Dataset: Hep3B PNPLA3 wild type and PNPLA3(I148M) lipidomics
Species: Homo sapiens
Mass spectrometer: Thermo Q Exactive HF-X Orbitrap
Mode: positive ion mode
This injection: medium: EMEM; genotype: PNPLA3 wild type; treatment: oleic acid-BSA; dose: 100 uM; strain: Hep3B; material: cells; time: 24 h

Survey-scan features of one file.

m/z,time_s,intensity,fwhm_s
1289.133,935,8.6e5,5
1315.140,935,6.2e5,5
664.587,936,4.3e6,7
874.631,936,2.4e6,8
713.665,936,1.3e6,7
704.665,936,9.5e5,5
1148.802,936,7.8e5,6
1054.707,936,7.7e5,6
848.652,937,7.2e6,14
1314.201,937,6.4e6,5
669.629,937,5.6e6,10
684.569,937,4.1e6,5
686.656,937,3.9e6,11
771.638,937,2.6e6,6
972.734,937,2.6e6,5
610.592,937,2.2e6,6
1293.226,937,1.6e6,4
649.660,937,1.6e6,13
1292.221,937,1.2e6,4
571.461,937,9.3e5,128
652.623,937,9.2e5,8
262.253,937,9.0e5,5
1110.786,937,7.7e5,5
730.688,937,6.9e5,9
822.635,938,2.9e6,13
821.650,938,1.5e6,15
812.615,938,1.0e6,30
1262.169,938,7.6e5,6
832.662,939,6.9e6,6
792.671,939,6.6e6,6
783.571,939,8.5e5,52
608.598,939,8.4e5,5
1481.272,940,2.5e6,5
795.673,940,1.5e6,16
1645.338,940,9.3e5,4
729.689,940,7.7e5,11
1647.343,940,6.2e5,4
820.506,941,3.5e6,8
821.525,941,1.9e6,12
807.933,941,1.9e6,12
748.621,942,5.1e6,20
806.939,942,3.5e6,13
852.641,942,3.3e6,21
203.423,942,9.6e5,14
867.153,942,7.1e5,8
671.636,942,7.1e5,10
770.603,942,6.7e5,8
808.923,942,6.6e5,7
1626.361,943,4.5e6,8
819.693,943,1.6e6,9
833.159,943,1.5e6,9
897.635,943,1.4e6,10
1242.005,943,1.4e6,7
775.641,943,1.3e6,20
426.319,943,1.3e6,14
813.262,943,1.1e6,10
214.364,943,1.1e6,21
825.173,943,9.9e5,7
798.637,943,9.6e5,29
1231.011,943,8.8e5,6
814.131,943,6.7e5,10
1648.344,944,2.1e6,6
857.720,944,1.6e6,12
916.676,944,1.4e6,16
203.417,944,1.3e6,16
1238.993,944,6.9e5,7
813.753,944,8.5e6,7
813.800,944,2.1e6,13
836.169,944,1.7e6,9
853.642,944,1.2e6,21
813.852,944,1.1e6,9
446.832,944,1.0e6,9
688.585,944,6.6e5,3
813.722,945,7.9e6,4
813.773,945,6.2e6,12
903.653,945,1.5e6,15
1243.509,945,9.0e5,9
1613.292,945,8.9e5,9
814.829,945,7.8e5,8
660.599,945,7.2e5,9
1587.277,946,1.1e6,7
971.640,946,8.3e5,20
939.847,947,1.1e6,11
633.580,948,1.6e6,9
796.584,948,1.4e6,8
822.597,948,9.0e5,9
447.334,948,6.4e5,17
814.639,949,4.8e6,16
628.603,949,3.9e6,6
647.616,949,2.6e6,5
668.592,949,2.1e6,5
1455.255,949,1.3e6,5
659.597,949,1.2e6,9
1470.219,949,1.1e6,6
1355.878,949,9.1e5,5
353.305,949,8.1e5,7
1122.788,950,6.8e6,6
652.588,950,2.7e6,6
774.638,950,2.7e6,26
657.543,950,2.2e6,6
848.613,950,2.0e6,7
748.584,950,1.4e6,7
1139.813,950,1.3e6,5
1277.134,950,9.8e5,4
673.519,950,9.4e5,7
1144.770,950,8.5e5,7
1263.173,950,7.9e5,4
1482.218,950,6.9e5,7
766.655,951,5.4e6,6
664.587,951,4.9e6,5
690.603,951,3.5e6,6
669.543,951,2.6e6,5
664.635,951,2.5e6,6
658.551,951,2.0e6,4
695.559,951,1.4e6,5
339.289,951,1.2e6,8
647.561,951,1.0e6,4
685.517,951,1.0e6,4
584.576,951,9.4e5,5
1251.118,951,8.7e5,4
617.550,951,7.2e5,5
673.578,951,6.9e5,4
1365.898,951,6.6e5,5
711.533,951,6.4e5,4
806.648,952,5.1e6,6
631.527,952,1.9e6,6
1444.203,952,1.1e6,12
872.641,952,1.1e6,8
327.289,952,7.6e5,5
341.305,952,6.4e5,6
626.572,953,2.0e6,9
782.567,953,1.5e6,66
1178.814,953,1.2e6,5
716.618,954,6.6e6,6
721.574,954,2.6e6,5
825.658,954,2.4e6,19
737.548,954,1.3e6,4
836.619,954,7.4e5,16
838.630,955,3.5e6,21
709.613,955,6.1e5,8
840.703,956,3.1e6,20
808.583,956,8.2e5,69
878.643,957,7.1e5,15
824.652,958,4.7e6,19
819.654,959,1.3e6,20
839.700,960,6.1e6,17
864.646,960,2.5e6,17
839.634,960,1.5e6,24
841.706,960,1.1e6,16
877.643,960,9.5e5,13
876.647,960,8.8e5,6
781.245,960,7.9e5,10
794.171,960,7.3e5,9
861.683,961,7.7e5,21
826.664,961,6.3e5,21
845.672,962,1.1e6,20
593.598,963,4.0e6,12
791.635,963,3.8e6,21
850.669,963,3.6e6,21
812.615,963,1.1e6,22
791.680,963,9.1e5,17
1339.883,966,5.4e6,6
1356.910,966,3.4e6,6
678.651,966,2.8e6,6
892.679,966,2.5e6,19
1361.865,966,1.7e6,6
672.569,966,1.4e6,6
792.637,966,9.3e5,16
960.735,966,7.3e5,7
520.509,966,6.5e5,6
1290.201,966,6.5e5,4
615.580,967,7.3e5,12
794.605,967,6.1e5,5
790.631,968,7.1e6,20
810.686,968,2.4e6,5
832.664,968,1.8e6,5
540.447,968,1.2e6,312
664.621,968,6.4e5,4
1152.798,969,3.2e6,6
716.620,969,8.6e5,6
598.593,969,7.8e5,8
868.679,969,1.8e6,37
690.603,969,1.2e6,6
794.641,969,6.6e5,33
1162.819,970,2.3e6,6
695.559,970,1.1e6,5
742.635,971,1.4e6,6
669.543,972,1.6e6,5
664.588,972,1.5e6,5
792.672,976,4.7e6,12
797.626,976,3.0e6,11
813.612,976,9.5e5,13
819.686,977,1.4e6,11
608.598,977,3.6e6,11
590.587,977,3.6e6,10
766.656,977,3.5e6,11
837.680,977,3.2e6,11
630.580,977,2.9e6,8
771.611,977,2.0e6,11
730.661,977,1.1e6,31
